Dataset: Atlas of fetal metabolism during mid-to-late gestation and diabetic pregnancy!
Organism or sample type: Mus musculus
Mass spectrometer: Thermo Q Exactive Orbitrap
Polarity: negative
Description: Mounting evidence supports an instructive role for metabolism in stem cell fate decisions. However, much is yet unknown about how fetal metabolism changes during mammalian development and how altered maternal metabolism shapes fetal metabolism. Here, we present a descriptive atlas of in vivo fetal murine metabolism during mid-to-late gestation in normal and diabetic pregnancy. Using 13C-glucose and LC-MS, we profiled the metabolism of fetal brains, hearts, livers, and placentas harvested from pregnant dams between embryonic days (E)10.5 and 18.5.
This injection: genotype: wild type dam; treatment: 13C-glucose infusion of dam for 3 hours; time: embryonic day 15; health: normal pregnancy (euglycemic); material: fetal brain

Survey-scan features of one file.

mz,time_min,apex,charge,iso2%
182.9376,21.88,6.9e4,-,-
328.9243,21.93,1.9e5,1,10
154.9585,21.93,6.5e4,-,-
176.9408,21.93,2.2e4,-,-
152.9823,21.93,2.2e4,-,-
142.9618,21.93,1.6e4,-,-
194.9513,21.99,1.2e5,-,-
78.9576,21.99,1.7e4,-,-
312.9096,21.99,1.5e4,-,-
173.9689,21.99,1.4e4,-,-
232.9488,22.05,2.1e4,-,-
132.9830,22.11,1.4e4,-,-
95.0043,22.16,1.6e4,-,-
141.9651,22.16,1.5e4,-,-
90.9699,22.22,2.2e5,-,-
314.8853,22.22,9.9e4,-,-
154.9709,22.22,3.8e4,-,-
251.9466,22.22,2.9e4,-,-
388.8528,22.22,1.8e4,-,-
168.9599,22.28,3.4e4,-,-
212.9495,22.28,1.6e4,-,-
245.9769,22.28,1.4e4,-,-
134.9597,22.33,5.5e4,-,-
234.9319,22.33,1.7e4,-,-
182.9305,22.40,4.0e4,-,-
372.8757,22.40,1.9e4,-,-
114.9502,22.45,4.1e4,-,-
305.9936,22.51,1.5e4,-,-
74.9924,22.57,6.6e4,-,-
123.9450,22.57,1.8e4,-,-
156.9418,22.62,1.9e5,-,-
140.9642,22.62,1.1e5,-,-
180.9570,22.62,8.6e4,-,-
176.9348,22.62,4.8e4,-,-
148.9606,22.62,2.3e4,-,-
256.8901,22.62,1.8e4,-,-
188.9535,22.62,1.8e4,-,-
214.9329,22.62,1.8e4,-,-
182.9943,22.62,1.6e4,-,-
190.9178,22.62,1.4e4,-,-
222.9142,22.68,1.1e5,-,-
140.9768,22.68,9.3e4,-,-
106.0396,22.68,8.6e4,-,-
109.0393,22.68,7.2e4,-,-
206.9488,22.68,7.0e4,-,-
246.9292,22.68,6.2e4,-,-
162.9591,22.68,4.4e4,-,-
83.0237,22.68,4.2e4,-,-
136.0502,22.68,3.6e4,-,-
125.0343,22.68,3.1e4,-,-
262.9072,22.68,2.7e4,-,-
148.0503,22.68,2.6e4,-,-
134.0346,22.68,2.4e4,-,-
113.0342,22.68,2.3e4,-,-
122.0345,22.68,2.3e4,-,-
268.0707,22.68,2.3e4,-,-
127.0499,22.68,2.2e4,-,-
328.8778,22.68,2.2e4,-,-
121.0393,22.68,2.1e4,-,-
312.9012,22.68,2.0e4,-,-
132.0553,22.68,1.8e4,-,-
110.0346,22.68,1.8e4,-,-
163.0611,22.68,1.6e4,-,-
140.0452,22.68,1.6e4,-,-
123.0550,22.68,1.6e4,-,-
97.0393,22.68,1.5e4,-,-
166.0605,22.68,1.5e4,-,-
172.9755,22.68,1.5e4,-,-
206.9364,22.68,1.4e4,-,-
288.8862,22.68,1.4e4,-,-
99.0186,22.68,1.4e4,-,-
122.9662,22.74,2.3e5,-,-
188.9382,22.74,1.9e5,-,-
184.9667,22.74,1.2e5,-,-
228.9312,22.74,1.2e5,-,-
166.9562,22.74,7.9e4,-,-
312.0105,22.74,4.5e4,-,-
294.9028,22.74,4.3e4,-,-
95.0036,22.74,2.8e4,-,-
377.9820,22.74,2.3e4,-,-
334.8945,22.74,2.1e4,-,-
312.9138,22.74,1.8e4,-,-
183.0286,22.79,9.3e4,-,-
290.0287,22.79,5.2e4,-,-
436.8259,22.79,1.7e4,-,-
316.0440,22.79,1.7e4,-,-
182.9350,22.85,9.7e4,-,-
182.8986,22.85,9.7e4,-,-
339.1989,22.85,6.2e4,1,-
272.8827,22.85,5.4e4,-,-
195.9048,22.85,5.4e4,-,-
134.9717,22.85,4.7e4,-,-
184.9332,22.85,3.2e4,-,-
117.9273,22.85,3.0e4,-,-
192.9103,22.85,1.8e4,-,-
172.9322,22.85,1.4e4,-,-
325.1834,22.90,2.3e5,1,-
406.9013,22.90,1.8e5,1,13
232.9238,22.90,1.8e5,-,-
154.9460,22.90,1.7e5,-,-
